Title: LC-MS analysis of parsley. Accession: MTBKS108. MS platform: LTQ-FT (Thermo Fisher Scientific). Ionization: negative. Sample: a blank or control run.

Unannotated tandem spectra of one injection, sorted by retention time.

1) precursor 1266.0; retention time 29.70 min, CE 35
VERY STRONG, 50-100%:
1106.0
STRONG, 15-50%:
1006.3 1219.4
MEDIUM, 4-15%:
1221.9

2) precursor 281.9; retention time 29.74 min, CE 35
VERY STRONG, 50-100%:
236.0
MEDIUM, 4-15%:
238.0 245.9 263.8
WEAK, 0-4%:
189.2 254.0 255.9 264.6 265.8

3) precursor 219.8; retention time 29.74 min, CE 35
VERY STRONG, 50-100%:
201.9
STRONG, 15-50%:
201.1 204.8
MEDIUM, 4-15%:
121.0 125.9 174.4 184.2 191.2 219.9
WEAK, 0-4%:
144.9 157.3 172.9 175.1 176.1 177.0 182.0 203.3

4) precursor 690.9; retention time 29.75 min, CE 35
VERY STRONG, 50-100%:
595.1 599.8 668.3 672.7 690.6
STRONG, 15-50%:
309.9 662.7 671.8
MEDIUM, 4-15%:
441.7 528.8 561.0 600.6 617.8 627.0 681.5

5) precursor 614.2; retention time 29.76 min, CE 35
VERY STRONG, 50-100%:
567.9 596.2
STRONG, 15-50%:
330.1 379.5 518.0 570.1 576.2
MEDIUM, 4-15%:
541.9 552.8 557.5 597.1
WEAK, 0-4%:
586.2 591.6

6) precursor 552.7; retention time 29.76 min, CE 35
VERY STRONG, 50-100%:
534.9
STRONG, 15-50%:
297.1 484.8 506.8 543.2
MEDIUM, 4-15%:
219.8 440.4 476.9 479.0 494.9 535.7 553.0

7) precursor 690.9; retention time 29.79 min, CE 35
VERY STRONG, 50-100%:
644.7 658.5
STRONG, 15-50%:
601.2 635.8 647.3 673.7
MEDIUM, 4-15%:
690.9

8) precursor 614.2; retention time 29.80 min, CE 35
VERY STRONG, 50-100%:
573.0 585.0 605.4
STRONG, 15-50%:
305.7 525.1 526.0 551.7 556.7 567.8 569.9 570.5 595.9
MEDIUM, 4-15%:
546.1 597.0 614.0

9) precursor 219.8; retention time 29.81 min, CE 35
VERY STRONG, 50-100%:
201.8
STRONG, 15-50%:
201.1 205.0
MEDIUM, 4-15%:
147.7 197.0 219.8
WEAK, 0-4%:
149.0 175.1 175.7 177.0 182.1 183.0 183.9 191.0

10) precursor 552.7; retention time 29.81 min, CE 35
VERY STRONG, 50-100%:
329.4 506.8 510.8 534.0 534.9
STRONG, 15-50%:
323.4 454.9 484.7 494.8 513.0 537.9 552.9
MEDIUM, 4-15%:
332.3 455.9 462.9

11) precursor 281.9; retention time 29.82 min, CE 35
VERY STRONG, 50-100%:
236.0
MEDIUM, 4-15%:
238.0 245.8 263.9
WEAK, 0-4%:
201.8 226.2 258.8

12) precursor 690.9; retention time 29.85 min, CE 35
VERY STRONG, 50-100%:
669.5
STRONG, 15-50%:
644.5 672.4 673.1 674.1 676.8 687.0
MEDIUM, 4-15%:
601.1 626.7 646.9 655.3
